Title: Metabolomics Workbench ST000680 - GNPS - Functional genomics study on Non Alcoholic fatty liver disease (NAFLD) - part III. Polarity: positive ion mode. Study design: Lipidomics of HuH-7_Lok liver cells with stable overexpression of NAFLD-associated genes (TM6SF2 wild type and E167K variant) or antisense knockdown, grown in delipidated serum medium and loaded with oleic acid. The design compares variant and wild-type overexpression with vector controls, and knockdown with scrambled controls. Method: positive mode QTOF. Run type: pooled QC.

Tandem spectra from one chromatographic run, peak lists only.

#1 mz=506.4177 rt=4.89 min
strong (>30%): 506.4219 88.1129
medium (5-30%): 489.2986
weak (<5%): 433.2553 377.1878 471.2238 489.3234 419.2854 377.0929 433.2374 465.3379 59.0634 321.1256

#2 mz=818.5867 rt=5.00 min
strong (>30%): 219.1738 689.4009 633.3378 745.4539 220.1768 577.2748
medium (5-30%): 800.5754 801.5231 184.0738 632.3346 163.1107 688.3949 576.2697 784.5845 470.2278 527.2932 364.1908 471.2385 164.1146
weak (<5%): 526.2751 526.2981

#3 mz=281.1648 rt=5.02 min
strong (>30%): 151.0271 150.0258 149.0226 281.1625
medium (5-30%): 207.0897 206.0896
weak (<5%): 205.0839 123.0379 122.0303 121.0294 239.1583 57.0711 93.0343 65.0391 160.9977 246.1391

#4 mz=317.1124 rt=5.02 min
strong (>30%): 317.1138
medium (5-30%): 256.9636 88.1162
weak (<5%): 128.9533 98.9745 59.0647 102.0928

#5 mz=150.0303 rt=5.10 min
strong (>30%): 150.0264
medium (5-30%): 122.0302 66.0441 65.0402 94.0385
weak (<5%): 93.0342 121.0331 80.0267 81.0279

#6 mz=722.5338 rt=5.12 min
strong (>30%): 184.0712
medium (5-30%): 663.4662 664.4684 705.4501 621.2990 102.1287 720.1889 664.4916 468.3692 664.5134 621.3265

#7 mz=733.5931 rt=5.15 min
strong (>30%): 675.5430 184.0743
medium (5-30%): 455.3129 301.1354 715.5189 548.4750
weak (<5%): 185.0787 592.5397 715.5887 592.5196 592.5006 716.4650 465.3690

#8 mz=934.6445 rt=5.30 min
strong (>30%): 934.6397
medium (5-30%): 749.4243 693.3633 527.3000 731.4138 637.3000 471.2380 581.2386 675.3537
weak (<5%): 805.4822 415.1758 619.2938 861.5527 563.2349 583.3572 805.5142 787.4708 639.4127 843.5249 639.4501 899.6179 917.6095

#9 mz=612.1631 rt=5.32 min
strong (>30%): 612.1685 355.0687 281.0522 297.0837
medium (5-30%): 223.0637 595.1351 207.0318 267.0002 299.0627 371.0975 595.1577 595.3247 373.0862
weak (<5%): 249.0007 265.0223 299.0800 371.1155

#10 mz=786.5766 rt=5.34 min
strong (>30%): 728.5214 786.5759
medium (5-30%): 184.0722 645.5466 601.5115
weak (<5%): 627.5341 768.5398 726.4871 600.5099 726.5117 599.4980

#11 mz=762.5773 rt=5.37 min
strong (>30%): 704.5207 762.5711
medium (5-30%): 184.0730
weak (<5%): 577.5050 621.5447

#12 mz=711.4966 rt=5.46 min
strong (>30%): 652.4650 528.4734
weak (<5%): 709.2660

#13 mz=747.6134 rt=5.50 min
strong (>30%): 689.5570
medium (5-30%): 184.0732 575.4981 469.3433 301.1415
weak (<5%): 469.3197 730.5554 606.5398 729.5500 730.5264 469.3689 726.5286 340.3056 671.5268 547.4652 726.4981 683.4018

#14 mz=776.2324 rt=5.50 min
strong (>30%): 776.2317 371.1008 355.0695
medium (5-30%): 445.1189 429.0883 741.1938 281.0518 503.1068 341.0155 519.1359 297.0808 266.9990 223.0627
weak (<5%): 717.4421 593.4528 389.1149 415.0341 207.0314 184.0723 725.1642 730.5402 221.0857

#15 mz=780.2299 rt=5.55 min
strong (>30%): 184.0727 780.2325
medium (5-30%): 357.0716 745.1995 373.0976 431.0883 447.1152 507.1202 374.0896 639.4841 358.0701
weak (<5%): 505.1122 375.0974 433.0915 359.0721 449.1191 343.0121 432.0904 355.0744 372.0978 282.0515 430.0923

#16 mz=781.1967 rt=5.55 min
strong (>30%): 781.1931 184.0726
weak (<5%): 185.0751 448.1311 746.1700 363.2882 358.0640 746.2164 283.0465 373.0948 359.0678 434.0826 342.0115 373.1114 357.0685

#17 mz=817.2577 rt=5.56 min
strong (>30%): 730.5378 744.4547 817.2557 219.1729 339.2901
medium (5-30%): 800.5464 340.2931 363.2875 364.2928 308.1233 526.2878 184.0705 364.1862 688.3809 688.4128 470.2272 782.5382
weak (<5%): 59.0632 576.2604 582.3592 799.5351 752.5254

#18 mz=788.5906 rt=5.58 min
strong (>30%): 730.5377
medium (5-30%): 788.5916 184.0725
weak (<5%): 603.5263

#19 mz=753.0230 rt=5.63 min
strong (>30%): 693.4432 569.4497 694.4444
medium (5-30%): 570.4556 547.4710 753.0199 146.9827 563.5116 548.4809 184.0727
weak (<5%): 564.5090 439.2308

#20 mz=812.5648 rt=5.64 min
strong (>30%): 754.5350 627.5261
medium (5-30%): 626.5184 184.0725 625.5145 795.5316
weak (<5%): 752.5095 340.2899 339.2905 341.3023 376.2958 375.2898 752.1610 476.3228

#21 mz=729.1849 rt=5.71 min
strong (>30%): 184.0736
medium (5-30%): 725.5624 185.0785 726.5161 718.5369
weak (<5%): 476.3100 704.5591 704.5986 219.1801 704.4993 667.4910 125.0003 706.5406 670.4754 705.5407 694.4188 670.4315 220.1717 570.4579 726.5482 726.5597

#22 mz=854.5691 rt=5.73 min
strong (>30%): 854.5678
medium (5-30%): 577.5185 184.0723
weak (<5%): 837.5538 836.6249

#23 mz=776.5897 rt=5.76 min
strong (>30%): 718.5373 776.5818
medium (5-30%): 184.0728
weak (<5%): 339.2908 340.2935

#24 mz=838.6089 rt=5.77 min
strong (>30%): 780.5544
medium (5-30%): 838.6066 184.0726
weak (<5%): 653.5300 578.5190

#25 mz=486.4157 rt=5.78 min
strong (>30%): 469.3838 486.4168 353.3066 253.2883
medium (5-30%): 199.0946 183.2079 101.0250 85.1008 71.0881 127.1513
weak (<5%): 169.1956 57.0727 211.2444 155.1781 99.1182 469.4428 484.8686 141.1611 197.2239 99.0839

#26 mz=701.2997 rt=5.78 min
strong (>30%): 560.4694 184.0733
medium (5-30%): 559.4775 560.5129 237.1528 683.5317

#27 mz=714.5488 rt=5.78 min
strong (>30%): 573.4849 703.5775
medium (5-30%): 184.0734 542.4875 666.4868
weak (<5%): 666.4622 685.0196 599.4990 237.2191 520.5161 572.4720 530.4976 709.5461 245.2267

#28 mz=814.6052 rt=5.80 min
strong (>30%): 756.5543
medium (5-30%): 814.6039 184.0734
weak (<5%): 673.5079 629.5403

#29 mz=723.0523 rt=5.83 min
strong (>30%): 723.0499
medium (5-30%): 520.5075 693.5142
weak (<5%): 502.4989 184.0731 503.5023 462.7974 280.2610 682.4455 521.5056 719.5303 704.5836 720.7445 683.4572 521.5278 185.0775 551.5004 692.9999 264.2732 718.5493 703.5657 638.4224

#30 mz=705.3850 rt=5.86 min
strong (>30%): 184.0734 185.0764
medium (5-30%): 186.0775 687.5712
weak (<5%): 703.3273 124.9998 86.0975

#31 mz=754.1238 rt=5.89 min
strong (>30%): 184.0723 728.5185 694.4553 729.5073
medium (5-30%): 571.4597 695.4637 570.4564 708.5453 706.5413 746.5710 729.5379 595.4724 730.5317 669.4443 719.4754 596.4513 720.4644 703.5932 752.5276 752.4922 745.5520 549.4769

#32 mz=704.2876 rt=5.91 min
strong (>30%): 184.0735
medium (5-30%): 185.0764
weak (<5%): 686.5618 124.9997 563.5044

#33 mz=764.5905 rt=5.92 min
strong (>30%): 706.5367
medium (5-30%): 764.5854 184.0727 623.5014
weak (<5%): 579.5231

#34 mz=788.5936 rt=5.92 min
strong (>30%): 647.5021 730.5370 603.5322
medium (5-30%): 184.0730
weak (<5%): 728.5175 385.2732 361.2755

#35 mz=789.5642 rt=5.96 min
strong (>30%): 648.5060 604.5374
medium (5-30%): 731.5392 647.5023
weak (<5%): 603.5330 184.0729 386.2757 706.5400 385.2741 732.5574 730.5398

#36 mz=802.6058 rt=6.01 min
strong (>30%): 744.5550 802.5948
medium (5-30%): 184.0733
weak (<5%): 732.5648 219.1757 220.1745 732.5321 647.5246

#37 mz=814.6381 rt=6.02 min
strong (>30%): 756.5541
medium (5-30%): 629.5408 184.0732 628.5386
weak (<5%): 627.5362 673.5150

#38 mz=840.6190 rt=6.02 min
strong (>30%): 782.5690
medium (5-30%): 840.6183 184.0739
weak (<5%): 655.5525 757.5549

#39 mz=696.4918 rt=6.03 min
strong (>30%): 696.4880 361.2740 336.2259
medium (5-30%): 679.4500 555.4917 679.6028 605.3739 555.4578
weak (<5%): 484.2991 269.2271 363.1671 171.1129 661.4280 251.2318 137.1326 549.3126

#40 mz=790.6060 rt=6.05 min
strong (>30%): 732.5530
medium (5-30%): 790.6057 184.0728
weak (<5%): 369.3513 404.3876 649.5136

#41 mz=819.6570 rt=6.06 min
strong (>30%): 732.5500
medium (5-30%): 184.0726
weak (<5%): 761.5788 734.5677

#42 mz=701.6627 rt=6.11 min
strong (>30%): 701.6652 683.5623
medium (5-30%): 521.5109 264.2678 265.2711 503.5000 520.5060
weak (<5%): 539.5214 684.4783 282.2790 322.3097 294.2787 505.5159 283.2813 252.2663 491.4996 502.4938 253.2705

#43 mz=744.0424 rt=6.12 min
strong (>30%): 732.5542 733.5608 184.0720
medium (5-30%): 744.0467 571.4691 695.4615 572.4698 696.4619 550.4911 695.4366
weak (<5%): 146.9772 696.4346 125.0017 185.0787 601.4909 696.5002 742.1674 601.5405 538.4925 734.5526 696.4900 695.5013

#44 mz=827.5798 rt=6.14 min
strong (>30%): 627.5359 810.5642
medium (5-30%): 184.0733 628.5516 341.3030
weak (<5%): 628.5317 642.5568 810.6155 86.0601 782.5748

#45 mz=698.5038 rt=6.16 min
strong (>30%): 681.4687 698.5035
medium (5-30%): 119.0848 547.4077
weak (<5%): 413.3253 561.3752 663.4706 117.0721

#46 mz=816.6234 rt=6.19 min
strong (>30%): 758.5688
medium (5-30%): 816.6219 184.0730
weak (<5%): 733.5522 631.5558 782.5754

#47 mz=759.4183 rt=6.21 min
strong (>30%): 184.0725 185.0749
medium (5-30%): 757.1476 125.0000 184.9615
weak (<5%): 86.0979 184.8559 576.5052 523.3603 495.3270 494.3204 166.0622

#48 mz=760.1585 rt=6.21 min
strong (>30%): 184.0727 185.0757
medium (5-30%): 186.0771 124.9999
weak (<5%): 86.0979 757.1443 758.1415 166.0620

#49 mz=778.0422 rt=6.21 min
strong (>30%): 778.0420
medium (5-30%): 504.3430 720.5574 575.4987 505.3503
weak (<5%): 592.5381 184.0763 476.3087 576.5165 720.5823 477.3156 623.5123 759.5790 666.2717 650.9385 649.9051 636.9029 737.4628 637.5134 476.3389 768.4701 760.5635

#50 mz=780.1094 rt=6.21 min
strong (>30%): 721.4736 597.4836 759.5698 184.0723
medium (5-30%): 575.5028 758.5595 760.5809 146.9806 758.5903 591.5320
weak (<5%): 759.6153 760.5450

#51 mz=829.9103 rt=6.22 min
strong (>30%): 184.0732 811.6087 746.5778 771.5662
medium (5-30%): 629.5571 771.4979 759.5848 629.5302 812.6030 758.5554 647.5013 771.6228 812.5734 185.0707 646.4905 809.5858
weak (<5%): 630.5576 746.5377 628.5549 86.0619 809.5737 649.6400

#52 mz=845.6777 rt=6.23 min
strong (>30%): 758.5679
medium (5-30%): 184.0724
weak (<5%): 845.6713 629.5372 628.5292

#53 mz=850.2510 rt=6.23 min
strong (>30%): 850.2442 355.0676 371.0996
medium (5-30%): 429.0889 815.2073 341.0164 445.1169 281.0519 665.5629 815.2323 445.1325
weak (<5%): 267.0018 223.0626 297.0815 503.1117 577.1150 651.5300 768.5366 389.1227 207.0320 221.0830 503.0899

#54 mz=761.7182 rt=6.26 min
strong (>30%): 184.0726 185.0757 186.0771
medium (5-30%): 759.1411 187.0794
weak (<5%): 124.9997 620.5340

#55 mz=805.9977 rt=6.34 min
strong (>30%): 747.5726 184.0732
medium (5-30%): 623.5012 649.5200 748.5771 747.4861 785.5693 746.5685 786.5938 784.5929
weak (<5%): 785.5986 784.5738 784.5476 786.6330 747.5120 185.0775 650.5206 747.4541 650.4916 650.5383 804.0025 748.5463

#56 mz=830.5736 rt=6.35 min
strong (>30%): 830.5656
medium (5-30%): 647.5016 771.4921
weak (<5%): 747.5667 772.5812 184.0715 625.5129 808.5879 146.9826

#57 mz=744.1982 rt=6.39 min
strong (>30%): 603.5198 602.5132 184.0731 601.5060
medium (5-30%): 313.2743 575.5100 599.5034 575.4870 549.4955 602.5530
weak (<5%): 600.5002 185.0837 600.5206 185.0707 311.2588 599.5356 629.5450 315.2804 565.4734 547.4911 309.2401 547.4744

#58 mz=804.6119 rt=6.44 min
strong (>30%): 746.5659 804.6072
medium (5-30%): 184.0731 649.5195
weak (<5%): 761.4412 663.5300 457.2083

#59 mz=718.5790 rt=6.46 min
strong (>30%): 577.5077 184.0728
medium (5-30%): 576.5072 575.5018
weak (<5%): 603.5392 340.2910 341.2951

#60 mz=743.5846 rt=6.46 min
strong (>30%): 602.5203
medium (5-30%): 601.5181
weak (<5%): 184.0724

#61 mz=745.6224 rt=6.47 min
strong (>30%): 604.5253
medium (5-30%): 602.5176 184.0721 603.5220
weak (<5%): 601.5050 576.5076 603.5645 550.4902 576.4809 697.4827 734.5600

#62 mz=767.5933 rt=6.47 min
strong (>30%): 626.5189
medium (5-30%): 625.5162 339.2884 340.2922
weak (<5%): 331.2817 624.5226 765.0878 203.1789 265.2521 628.1647 394.3011 269.2260 481.3084 266.2549 362.2767 204.1825 393.2997 361.2721

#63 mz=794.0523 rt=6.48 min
strong (>30%): 735.5717 652.5316 605.5480
medium (5-30%): 736.5714 653.5388 184.0725 735.4944 734.5850 785.6063 611.4995
weak (<5%): 185.0762 794.0584 785.5592 651.5253 589.5189 611.4758 784.5745 777.5385 341.3103 777.5677 146.9851 608.5473
